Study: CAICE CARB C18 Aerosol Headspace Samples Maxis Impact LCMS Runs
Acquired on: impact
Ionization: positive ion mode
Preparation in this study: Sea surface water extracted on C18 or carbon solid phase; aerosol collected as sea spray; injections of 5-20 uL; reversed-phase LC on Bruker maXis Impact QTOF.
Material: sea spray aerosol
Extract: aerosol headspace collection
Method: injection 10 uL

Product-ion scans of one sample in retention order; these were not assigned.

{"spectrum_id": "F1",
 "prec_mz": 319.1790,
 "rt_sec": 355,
 "m_z": [152.1517,201.0813,203.1008,237.0880,239.0385,257.1100,261.1426,305.1502,317.1284,317.1768],
 "I": [34,35,100,37,29,28,76,27,44,33]}

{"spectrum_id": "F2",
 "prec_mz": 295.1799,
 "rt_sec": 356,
 "m_z": [105.0702,111.0784,121.0278,123.0790,137.0585,149.0234,150.0249,167.1096,175.1106,231.0914],
 "I": [8,8,9,10,6,100,12,8,8,7]}

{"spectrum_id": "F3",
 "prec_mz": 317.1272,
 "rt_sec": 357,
 "m_z": [139.9904,151.0767,157.0622,159.0297,176.1147,181.1271,203.1027,215.0923,261.1440,267.0906],
 "I": [30,32,35,27,29,29,45,38,100,29]}

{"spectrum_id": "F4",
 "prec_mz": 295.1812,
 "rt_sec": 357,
 "m_z": [123.0809,132.0583,133.0975,137.0606,149.0229,150.0279,159.1130,179.1063,213.0789,221.1218],
 "I": [18,9,11,9,100,28,11,10,13,20]}

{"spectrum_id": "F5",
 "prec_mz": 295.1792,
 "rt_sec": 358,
 "m_z": [135.1145,149.0238,150.0266,155.0004,158.9770,195.0705,197.0860,203.0213,215.0946,251.1275],
 "I": [10,100,20,9,12,10,14,9,11,12]}

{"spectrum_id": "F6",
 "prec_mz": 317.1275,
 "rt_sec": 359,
 "m_z": [98.9740,182.1346,197.0813,198.0834,214.9084,215.0963,233.1078,245.0791,261.0742,309.1787],
 "I": [34,23,54,28,22,100,45,23,47,23]}

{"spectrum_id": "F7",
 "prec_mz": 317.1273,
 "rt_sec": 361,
 "m_z": [109.1263,149.1323,171.0605,177.1320,193.1080,197.0833,202.0889,245.0878,262.0831,287.1210],
 "I": [72,87,100,98,78,95,79,85,79,91]}

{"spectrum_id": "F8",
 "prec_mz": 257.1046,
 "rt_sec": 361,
 "m_z": [98.9720,114.9445,123.0798,126.0545,132.9565,139.1093,142.9545,159.0045,213.0419,255.1951],
 "I": [70,74,56,44,100,59,52,41,56,41]}

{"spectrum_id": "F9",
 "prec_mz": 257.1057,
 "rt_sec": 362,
 "m_z": [109.1004,114.9462,132.9569,133.8245,137.0932,150.9688,173.9618,191.9722,213.1338,255.1802],
 "I": [30,31,100,25,32,22,32,41,28,27]}

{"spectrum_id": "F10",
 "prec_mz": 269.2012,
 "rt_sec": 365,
 "m_z": [110.0946,111.0481,119.0487,131.0856,132.0719,138.0865,158.0891,185.0124,227.9361,233.1313],
 "I": [82,100,97,88,78,78,78,95,82,82]}

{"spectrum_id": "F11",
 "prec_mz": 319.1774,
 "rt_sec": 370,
 "m_z": [131.0851,137.0577,160.0571,163.1615,197.1527,212.9018,225.0480,248.1160,261.1487,290.1111],
 "I": [79,79,85,84,81,84,84,79,100,81]}

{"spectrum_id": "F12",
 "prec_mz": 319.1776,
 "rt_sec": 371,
 "m_z": [124.0686,136.1303,164.9673,173.0901,183.1318,234.9728,246.9677,289.0349,317.1313,317.2097],
 "I": [71,62,64,63,61,73,62,70,93,100]}

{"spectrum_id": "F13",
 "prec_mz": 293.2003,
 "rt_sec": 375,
 "m_z": [149.0236,161.0934,167.9134,171.1230,201.1741,221.1125,225.1254,248.1315,270.0362,291.1586],
 "I": [87,43,46,43,45,43,43,57,54,100]}

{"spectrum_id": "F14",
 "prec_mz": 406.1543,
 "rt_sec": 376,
 "m_z": [175.0144,176.0203,231.0768,275.0684,276.0713,331.1314,332.1331,333.1248,387.1943,388.2018],
 "I": [53,15,20,14,8,100,17,9,21,11]}

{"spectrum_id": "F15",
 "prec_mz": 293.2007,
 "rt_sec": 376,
 "m_z": [123.1136,149.0235,157.0487,158.0607,199.1078,213.0933,227.0924,248.1096,249.9926,291.1588],
 "I": [51,100,47,45,44,41,56,44,42,54]}

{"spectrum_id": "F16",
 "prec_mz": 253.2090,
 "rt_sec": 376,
 "m_z": [97.0603,111.0803,113.0594,127.0744,135.1157,141.0908,142.0940,153.0913,167.1096,191.1802],
 "I": [8,8,10,14,11,100,9,11,9,10]}

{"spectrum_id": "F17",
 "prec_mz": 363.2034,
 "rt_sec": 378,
 "m_z": [123.0827,133.0620,159.0599,194.7726,206.0835,246.1841,277.1427,291.1155,301.2223,361.2453],
 "I": [66,68,69,66,66,70,100,93,86,92]}

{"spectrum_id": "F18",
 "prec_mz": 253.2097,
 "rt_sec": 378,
 "m_z": [98.9718,132.9574,133.1193,135.1193,141.0908,142.9550,149.1422,153.1098,173.9611,191.9731],
 "I": [17,36,15,28,100,16,15,14,27,14]}

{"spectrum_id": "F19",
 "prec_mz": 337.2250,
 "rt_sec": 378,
 "m_z": [145.0997,169.0122,185.0004,202.0892,203.1017,210.1024,289.0385,295.1662,335.1844,335.2395],
 "I": [53,53,47,46,46,48,47,50,100,74]}

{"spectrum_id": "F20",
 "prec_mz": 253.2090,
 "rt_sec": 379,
 "m_z": [107.0855,113.0551,127.0736,132.9574,133.1010,141.0899,142.0960,142.9534,153.1244,169.1208],
 "I": [17,27,30,27,12,100,14,12,12,12]}

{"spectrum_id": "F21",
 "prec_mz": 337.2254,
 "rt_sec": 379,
 "m_z": [97.0628,125.0942,127.0319,257.1186,259.1232,273.1402,277.0751,278.0790,296.1545,335.2202],
 "I": [59,64,60,76,59,61,90,67,61,100]}

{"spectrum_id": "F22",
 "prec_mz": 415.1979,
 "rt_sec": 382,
 "m_z": [107.0828,119.0846,120.0883,213.0489,239.1430,250.1847,277.1478,298.2181,307.0881,374.1511],
 "I": [20,100,26,13,13,16,12,13,13,13]}

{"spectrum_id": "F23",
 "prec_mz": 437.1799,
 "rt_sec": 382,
 "m_z": [152.0143,209.9208,235.0582,247.1491,255.0788,265.0244,282.0056,312.6750,341.1335,372.0040],
 "I": [71,83,69,69,93,72,76,100,72,82]}

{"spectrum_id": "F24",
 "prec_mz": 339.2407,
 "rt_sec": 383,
 "m_z": [119.0458,141.1292,149.0596,151.0840,151.1134,175.1133,256.9671,274.9812,292.9927,337.2274],
 "I": [52,46,69,85,50,47,83,100,66,60]}

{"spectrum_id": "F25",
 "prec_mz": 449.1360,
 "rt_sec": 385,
 "m_z": [140.1088,141.0686,147.1167,151.0131,175.0167,260.9940,337.0233,338.0288,393.0853,394.0893],
 "I": [7,14,10,8,21,10,100,19,65,20]}

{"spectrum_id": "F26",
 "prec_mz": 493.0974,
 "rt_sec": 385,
 "m_z": [124.9351,224.9864,277.1578,280.1287,316.0068,331.1089,337.0172,339.2885,409.1574,410.1599],
 "I": [57,100,34,34,44,33,86,36,66,46]}

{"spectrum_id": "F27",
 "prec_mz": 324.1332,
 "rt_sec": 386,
 "m_z": [95.0831,101.0242,115.0369,116.0413,123.1156,155.0312,259.1196,277.1416,278.1446,279.1220],
 "I": [13,13,22,9,82,100,7,72,9,28]}

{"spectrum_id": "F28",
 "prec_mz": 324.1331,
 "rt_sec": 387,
 "m_z": [95.0818,115.0370,121.0995,123.1161,124.1195,155.0302,156.0353,277.1423,278.1497,279.1203],
 "I": [12,57,13,76,11,100,10,73,14,23]}

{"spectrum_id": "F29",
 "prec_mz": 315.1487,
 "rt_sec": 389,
 "m_z": [133.0935,135.1252,142.0021,145.0109,165.9957,167.0735,195.1390,243.1542,252.8240,274.9703],
 "I": [81,100,87,84,79,79,91,85,81,84]}

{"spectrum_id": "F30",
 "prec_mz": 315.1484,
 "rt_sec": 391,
 "m_z": [100.0617,121.1007,134.9750,137.0973,144.9607,173.9651,180.9424,192.1835,203.0599,274.9704],
 "I": [91,100,80,90,83,83,79,81,84,91]}

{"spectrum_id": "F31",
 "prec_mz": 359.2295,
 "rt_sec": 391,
 "m_z": [103.9703,174.9817,197.1589,217.9775,219.1358,255.1344,256.9612,274.9755,289.1837,357.2590],
 "I": [64,70,61,74,62,67,75,100,85,62]}

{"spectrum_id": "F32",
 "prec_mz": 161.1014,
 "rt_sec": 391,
 "m_z": [98.9698,118.0519,119.0618,121.0876,128.9701,131.0623,132.0638,145.0751,146.0830,148.1263],
 "I": [12,15,19,15,14,12,21,100,48,13]}

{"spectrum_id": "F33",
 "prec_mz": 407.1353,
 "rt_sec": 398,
 "m_z": [171.0113,191.1814,209.0371,251.0786,267.0776,290.8669,308.9203,321.1759,325.2358,326.2398],
 "I": [13,12,13,12,12,13,13,12,100,29]}

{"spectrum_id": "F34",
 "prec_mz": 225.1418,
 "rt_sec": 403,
 "m_z": [114.9868,121.1045,129.0667,144.0358,192.1121,198.0693,207.0333,207.1383,208.1435,210.1193],
 "I": [12,20,12,11,12,12,19,100,17,13]}

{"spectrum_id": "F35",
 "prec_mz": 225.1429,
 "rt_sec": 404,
 "m_z": [119.0503,139.0040,177.0874,191.0049,192.1122,193.1167,207.0354,207.1378,208.1417,209.0161],
 "I": [12,12,12,24,25,11,15,100,16,14]}

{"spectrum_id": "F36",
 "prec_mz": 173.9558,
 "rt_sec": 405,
 "m_z": [98.9727,116.9463,119.0565,126.0793,131.0598,132.0673,142.0830,145.0754,157.0759,158.0840],
 "I": [9,10,9,9,16,100,9,15,11,13]}

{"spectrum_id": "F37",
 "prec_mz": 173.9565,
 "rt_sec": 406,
 "m_z": [91.0405,113.9506,119.0603,131.0603,132.0693,133.0736,145.0776,156.0696,157.0791,158.0824],
 "I": [11,11,18,24,100,16,16,14,16,29]}

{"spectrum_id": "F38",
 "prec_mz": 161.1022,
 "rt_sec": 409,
 "m_z": [58.0444,105.1397,118.9440,119.0588,132.0689,133.9836,145.0755,146.0188,146.0865,161.1053],
 "I": [12,15,19,12,16,12,100,12,40,37]}

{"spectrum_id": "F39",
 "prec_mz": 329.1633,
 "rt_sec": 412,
 "m_z": [112.9909,137.1276,138.0070,149.0912,156.0198,167.9153,215.0458,229.0484,231.1297,251.2048],
 "I": [71,75,75,78,71,69,100,74,75,78]}

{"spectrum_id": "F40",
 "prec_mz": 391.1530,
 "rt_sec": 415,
 "m_z": [144.1526,154.1204,239.1338,239.9925,253.1026,288.0690,300.9821,305.9044,331.2237,355.9494],
 "I": [86,80,84,80,100,90,81,78,84,97]}

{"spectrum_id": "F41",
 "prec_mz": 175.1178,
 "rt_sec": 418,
 "m_z": [98.9742,109.1062,116.9977,119.0621,119.0935,131.0578,132.0665,145.0786,157.0741,173.1060],
 "I": [41,15,19,23,14,77,100,40,16,32]}

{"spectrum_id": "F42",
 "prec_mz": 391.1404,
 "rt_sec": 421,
 "m_z": [98.8815,155.9749,209.1032,229.1234,236.0653,266.0482,276.1554,331.2343,355.9642,370.4137],
 "I": [67,76,79,74,100,71,78,71,69,79]}

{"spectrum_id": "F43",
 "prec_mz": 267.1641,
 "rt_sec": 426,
 "m_z": [98.9830,131.0807,133.9812,149.9083,161.1434,200.9376,211.0346,222.9263,223.1283,226.1475],
 "I": [100,9,10,10,9,9,9,10,10,9]}

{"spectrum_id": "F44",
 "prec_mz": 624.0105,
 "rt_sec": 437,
 "m_z": [331.9528,393.9728,413.9794,415.9711,475.9903,477.9895,540.0044,541.0000,558.0150,622.0287],
 "I": [3,4,5,3,5,9,10,3,6,100]}

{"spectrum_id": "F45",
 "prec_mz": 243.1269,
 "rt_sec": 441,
 "m_z": [98.9735,99.9772,100.9725,101.9485,114.9868,116.9828,160.9911,175.9065,183.0944,209.1755],
 "I": [100,11,11,11,11,21,20,14,14,12]}

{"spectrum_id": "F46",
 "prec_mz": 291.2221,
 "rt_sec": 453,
 "m_z": [94.0787,120.0047,135.0260,145.1069,149.0233,167.9179,168.9193,235.0981,248.1076,291.2224],
 "I": [62,57,50,50,56,55,51,71,100,82]}

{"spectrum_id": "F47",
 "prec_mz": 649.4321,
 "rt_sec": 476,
 "m_z": [133.0942,136.9182,186.9916,366.8673,379.3080,390.1748,405.1719,481.1231,494.2402,586.0739],
 "I": [73,81,94,75,92,97,73,77,77,100]}

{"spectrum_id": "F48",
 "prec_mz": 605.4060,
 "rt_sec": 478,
 "m_z": [106.9890,198.9354,207.1039,222.9647,274.0579,317.1639,344.1372,367.1986,408.8345,590.2597],
 "I": [100,95,66,92,77,69,70,94,73,73]}

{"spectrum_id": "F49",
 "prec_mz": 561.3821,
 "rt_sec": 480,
 "m_z": [107.0468,221.9835,231.9381,239.9469,261.1286,276.8739,282.2937,457.2753,492.3021,559.5176],
 "I": [63,59,61,57,63,56,59,62,59,100]}

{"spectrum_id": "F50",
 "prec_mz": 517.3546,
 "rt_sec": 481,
 "m_z": [104.9895,126.8891,191.9634,202.9584,234.9611,269.0038,322.0883,347.7959,374.9485,507.3505],
 "I": [100,56,55,55,52,93,61,48,50,56]}

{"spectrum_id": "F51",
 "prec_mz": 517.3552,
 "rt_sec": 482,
 "m_z": [104.9907,128.9502,160.0120,186.9937,235.9588,256.1300,269.0023,355.2149,402.2075,515.3635],
 "I": [92,62,83,99,72,64,100,60,62,63]}

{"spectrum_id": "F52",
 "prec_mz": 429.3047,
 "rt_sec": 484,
 "m_z": [104.9836,104.9965,125.1075,181.0240,184.8853,202.1203,262.9244,262.9788,282.8981,363.0416],
 "I": [64,74,40,37,50,32,33,100,34,39]}

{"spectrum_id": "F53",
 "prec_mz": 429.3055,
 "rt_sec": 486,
 "m_z": [60.0093,104.9896,145.0711,166.0037,216.9544,262.9872,311.8847,341.0271,343.1474,345.0050],
 "I": [48,90,53,52,48,100,49,54,57,48]}

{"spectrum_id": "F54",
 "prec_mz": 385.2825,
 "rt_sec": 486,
 "m_z": [146.8706,151.0231,159.0977,162.0307,227.0545,265.1575,343.1382,357.1326,363.9443,365.8816],
 "I": [57,73,67,59,64,71,100,67,57,64]}

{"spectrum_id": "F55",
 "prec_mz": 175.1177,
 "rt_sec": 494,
 "m_z": [92.0490,120.9565,131.0595,132.0692,145.0751,146.0788,158.0869,159.0954,160.0921,173.1042],
 "I": [14,16,38,100,22,15,22,23,15,21]}

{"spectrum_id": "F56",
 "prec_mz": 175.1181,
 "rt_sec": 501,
 "m_z": [92.0489,104.0474,131.0597,131.0806,132.0665,145.0717,145.0949,157.0797,158.0793,173.1043],
 "I": [23,14,19,19,100,23,14,26,28,34]}

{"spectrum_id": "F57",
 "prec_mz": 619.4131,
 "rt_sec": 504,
 "m_z": [129.9857,331.9556,353.9583,393.9732,413.9747,449.8847,475.9920,477.9883,540.0037,558.0267],
 "I": [22,30,20,21,21,20,35,63,100,36]}

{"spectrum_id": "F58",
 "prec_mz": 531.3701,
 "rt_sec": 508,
 "m_z": [104.9901,227.9128,250.8810,285.1841,287.1936,304.9742,311.9064,370.1856,451.2207,521.1818],
 "I": [99,39,48,100,71,44,47,39,43,49]}

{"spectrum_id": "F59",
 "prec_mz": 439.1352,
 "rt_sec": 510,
 "m_z": [109.0997,113.9847,184.8938,289.1609,343.2238,357.1492,358.1516,373.0797,374.3329,392.1379],
 "I": [10,10,11,11,9,100,33,9,10,9]}

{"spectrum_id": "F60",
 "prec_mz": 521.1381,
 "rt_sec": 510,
 "m_z": [186.9954,265.1643,357.1468,358.1562,360.1668,375.1713,378.1709,407.1123,518.3658,519.3173],
 "I": [10,12,100,21,10,10,10,10,13,12]}

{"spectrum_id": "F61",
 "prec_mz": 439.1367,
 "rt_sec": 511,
 "m_z": [203.0747,277.9636,310.0581,331.2173,343.1133,356.9844,357.1469,357.2346,358.1499,375.1679],
 "I": [13,9,9,11,9,9,100,11,25,11]}

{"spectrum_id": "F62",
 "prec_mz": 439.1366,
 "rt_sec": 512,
 "m_z": [184.8885,331.0219,357.1482,357.1907,358.1552,359.1497,360.1673,371.1656,373.1643,437.2538],
 "I": [10,10,100,23,20,12,13,11,12,12]}

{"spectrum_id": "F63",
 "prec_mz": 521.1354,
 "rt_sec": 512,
 "m_z": [104.9890,169.0176,256.9521,260.9940,324.2227,357.1494,358.1507,359.1491,441.0936,519.3174],
 "I": [11,11,10,10,10,100,14,16,10,10]}

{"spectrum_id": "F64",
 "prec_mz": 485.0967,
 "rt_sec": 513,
 "m_z": [207.1445,224.0653,251.0416,285.2349,300.0832,340.3196,351.1271,384.1459,427.1794,428.1906],
 "I": [64,100,69,63,60,77,62,65,100,57]}

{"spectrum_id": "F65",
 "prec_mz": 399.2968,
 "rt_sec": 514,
 "m_z": [115.9694,126.9474,134.9985,223.1673,251.0416,290.9662,350.6726,357.1449,359.1466,375.1375],
 "I": [26,24,24,30,31,26,30,100,62,28]}

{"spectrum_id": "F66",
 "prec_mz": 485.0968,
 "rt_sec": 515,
 "m_z": [124.8744,145.0497,184.8938,260.8846,283.0521,340.3224,438.1897,450.2898,482.8133,483.3113],
 "I": [48,52,56,48,52,50,52,50,51,100]}

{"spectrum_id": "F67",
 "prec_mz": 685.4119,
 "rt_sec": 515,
 "m_z": [140.9618,186.9915,288.0527,323.2243,357.1469,370.1355,371.1667,439.1385,440.1587,521.2040],
 "I": [54,40,46,44,100,41,43,42,43,54]}

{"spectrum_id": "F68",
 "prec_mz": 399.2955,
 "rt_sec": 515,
 "m_z": [117.9572,164.1515,173.0174,180.0212,231.0848,354.9492,357.1469,358.1571,359.1437,385.0973],
 "I": [14,11,12,14,12,11,100,14,18,13]}

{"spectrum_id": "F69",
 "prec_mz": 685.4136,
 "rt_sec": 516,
 "m_z": [186.9985,205.0546,215.0141,219.9910,271.9819,357.1528,358.1447,358.1702,462.9398,631.0721],
 "I": [35,36,35,37,35,100,50,72,35,44]}

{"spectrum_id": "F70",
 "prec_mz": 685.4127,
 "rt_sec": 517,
 "m_z": [172.9625,305.0606,332.3292,357.1557,358.1599,415.1077,439.1523,440.2110,523.1404,619.0556],
 "I": [40,40,40,78,51,42,100,39,39,40]}

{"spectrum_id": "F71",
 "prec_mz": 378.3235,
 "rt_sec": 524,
 "m_z": [102.1258,104.9913,154.9841,182.8800,215.2511,235.2090,277.8352,292.0263,319.2195,335.1604],
 "I": [76,89,91,73,100,76,93,76,78,87]}

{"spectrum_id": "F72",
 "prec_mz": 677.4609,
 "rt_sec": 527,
 "m_z": [104.9908,115.0939,184.8905,186.9972,269.0001,269.9917,495.2529,551.3286,607.4019,663.4318],
 "I": [42,29,27,43,100,32,30,37,39,35]}

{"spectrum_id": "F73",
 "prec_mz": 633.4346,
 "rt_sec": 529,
 "m_z": [182.8955,188.0110,222.9712,228.9855,334.8788,353.2614,359.9042,372.1697,497.3757,548.2731],
 "I": [89,95,100,73,68,79,89,76,77,68]}

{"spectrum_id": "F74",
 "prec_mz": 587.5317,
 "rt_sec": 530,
 "m_z": [187.0035,254.9858,262.9821,263.0184,343.1363,344.9846,391.0551,408.8513,547.0120,585.5655],
 "I": [71,74,100,69,62,60,60,71,72,71]}

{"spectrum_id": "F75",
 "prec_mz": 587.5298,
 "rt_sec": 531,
 "m_z": [104.9879,157.0352,171.9754,220.9241,238.1882,253.1728,262.9822,285.8599,335.0247,344.9845],
 "I": [64,38,31,34,33,31,100,33,33,41]}

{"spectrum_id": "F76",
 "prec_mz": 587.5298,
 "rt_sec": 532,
 "m_z": [229.1213,257.1103,262.9851,277.9472,317.0445,339.0004,342.9272,344.9937,357.1522,584.4926],
 "I": [63,83,100,65,65,88,83,69,77,64]}

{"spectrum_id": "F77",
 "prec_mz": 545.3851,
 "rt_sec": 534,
 "m_z": [173.0123,186.0449,187.0046,262.0360,270.0375,298.9854,303.0012,329.0928,336.9895,385.1835],
 "I": [72,65,59,82,65,56,66,57,56,100]}

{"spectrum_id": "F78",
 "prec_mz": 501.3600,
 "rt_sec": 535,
 "m_z": [104.9952,174.9587,186.9952,257.1195,269.0018,327.2631,337.0701,339.1287,341.1606,499.7210],
 "I": [58,60,100,60,85,58,53,65,66,66]}

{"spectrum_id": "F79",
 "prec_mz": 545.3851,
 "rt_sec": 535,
 "m_z": [175.0298,217.0780,229.1124,237.1492,238.9687,266.9942,293.9864,375.0725,378.2913,448.8907],
 "I": [94,82,87,85,69,84,100,87,82,85]}

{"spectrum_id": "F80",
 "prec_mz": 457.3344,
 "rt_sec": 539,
 "m_z": [104.9898,129.9817,207.0965,284.1185,326.1495,350.0298,359.1628,378.3579,429.2254,455.1998],
 "I": [83,100,71,64,65,83,62,81,65,59]}

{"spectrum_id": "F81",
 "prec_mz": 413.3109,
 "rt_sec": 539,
 "m_z": [104.9873,152.0201,168.9977,184.8911,265.8879,281.0464,290.9671,296.1357,369.1374,370.1178],
 "I": [75,67,64,100,92,68,76,67,69,67]}

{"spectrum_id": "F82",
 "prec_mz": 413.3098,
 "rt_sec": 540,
 "m_z": [104.9976,184.8892,224.0752,228.9897,246.9476,274.1848,311.0793,315.0728,351.1993,371.1586],
 "I": [74,100,74,79,71,77,81,82,89,84]}

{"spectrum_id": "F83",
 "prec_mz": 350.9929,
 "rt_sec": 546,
 "m_z": [51.0377,104.9917,105.9943,177.0539,184.8921,186.9970,269.9926,295.1851,309.8877,341.2311],
 "I": [9,100,11,9,18,55,9,10,9,9]}

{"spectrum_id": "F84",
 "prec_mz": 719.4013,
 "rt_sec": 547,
 "m_z": [145.0264,159.0824,228.9838,252.9398,268.9966,357.8830,370.2038,392.9964,441.2340,558.9343],
 "I": [34,33,100,31,31,32,42,43,35,32]}

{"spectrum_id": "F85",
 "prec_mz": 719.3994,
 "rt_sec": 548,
 "m_z": [228.9789,252.9432,268.9972,311.1321,323.9380,392.9893,441.2387,454.1617,512.9274,651.4141],
 "I": [100,36,36,34,36,57,33,34,34,36]}

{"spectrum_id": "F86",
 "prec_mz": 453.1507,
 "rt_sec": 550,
 "m_z": [149.1604,269.0072,310.3191,368.3588,371.1649,371.2825,371.3477,372.1681,373.1643,389.1609],
 "I": [10,17,14,13,100,9,10,28,10,9]}

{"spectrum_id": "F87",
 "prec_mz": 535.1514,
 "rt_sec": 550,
 "m_z": [105.0018,159.1113,184.8895,282.2866,287.0125,293.9127,332.8897,371.1651,372.1810,373.1913],
 "I": [10,10,15,10,10,10,10,100,10,10]}

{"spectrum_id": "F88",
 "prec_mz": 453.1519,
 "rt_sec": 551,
 "m_z": [174.0610,181.0188,184.8953,206.9939,228.9929,261.1781,341.0077,363.1012,371.1638,372.1673],
 "I": [11,11,10,10,11,11,11,11,100,44]}

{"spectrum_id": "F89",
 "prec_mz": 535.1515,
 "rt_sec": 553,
 "m_z": [236.9945,269.0042,295.1518,326.9482,334.2664,363.9774,371.1677,372.1730,373.1522,437.2482],
 "I": [17,23,16,29,19,16,100,59,28,18]}

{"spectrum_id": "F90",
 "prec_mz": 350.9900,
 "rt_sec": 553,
 "m_z": [62.0466,102.1302,104.9910,169.0190,184.8932,186.9984,207.8907,253.0354,266.9925,269.0004],
 "I": [6,8,100,6,20,45,6,16,7,14]}

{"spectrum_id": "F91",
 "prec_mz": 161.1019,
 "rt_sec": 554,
 "m_z": [118.9514,119.0584,120.0863,131.0589,132.0706,145.0777,146.0812,147.0985],
 "I": [5,5,26,9,31,100,59,11]}

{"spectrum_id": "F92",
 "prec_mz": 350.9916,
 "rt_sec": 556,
 "m_z": [47.9473,86.9533,104.9918,184.8899,186.8848,186.9966,188.0025,266.8976,268.9967,269.1755],
 "I": [9,8,100,23,7,73,7,7,18,8]}

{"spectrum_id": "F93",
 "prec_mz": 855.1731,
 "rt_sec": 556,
 "m_z": [104.9894,189.0496,224.9722,268.9957,354.9211,355.0839,430.1040,502.1663,688.4540,709.8700],
 "I": [64,100,67,78,64,82,65,65,64,72]}

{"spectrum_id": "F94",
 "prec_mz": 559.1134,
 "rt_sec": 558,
 "m_z": [224.0604,225.0629,228.9776,283.0422,285.0112,355.0972,356.0841,371.1664,467.2092,503.5666],
 "I": [27,46,100,26,42,27,44,64,30,29]}

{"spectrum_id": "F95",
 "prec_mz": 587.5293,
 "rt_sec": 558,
 "m_z": [147.9605,193.0461,284.3000,301.3122,394.6879,396.9232,401.3131,487.0460,584.8738,585.5483],
 "I": [64,68,65,74,73,64,97,73,64,100]}

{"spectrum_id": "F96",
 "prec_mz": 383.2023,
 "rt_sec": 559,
 "m_z": [104.9915,177.0542,179.0098,227.1670,285.1524,301.2135,301.7612,302.2198,304.2293,319.2379],
 "I": [7,7,8,7,7,100,8,18,7,7]}

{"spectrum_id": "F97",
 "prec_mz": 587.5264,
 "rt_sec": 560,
 "m_z": [104.9936,165.0582,299.0556,320.9386,400.4891,407.2349,510.2064,529.8824,584.9136,585.5386],
 "I": [76,77,77,77,74,74,81,90,100,100]}

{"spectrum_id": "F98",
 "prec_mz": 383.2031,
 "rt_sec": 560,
 "m_z": [165.0863,174.1608,184.8890,187.0020,191.1913,301.2128,301.3021,302.2102,303.2209,322.2464],
 "I": [10,9,15,8,9,100,9,21,8,8]}

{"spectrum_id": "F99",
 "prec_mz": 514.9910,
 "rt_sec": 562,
 "m_z": [104.9919,173.1361,184.8872,184.9922,186.9969,266.8951,268.9998,270.0121,378.9971,474.3095],
 "I": [45,13,32,12,100,29,58,15,12,13]}

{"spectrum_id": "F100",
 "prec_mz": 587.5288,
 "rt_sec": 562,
 "m_z": [128.9501,170.9841,181.0322,188.9978,262.9829,343.2183,351.0395,427.1524,461.9290,473.1601],
 "I": [91,100,91,91,100,93,96,91,91,93]}
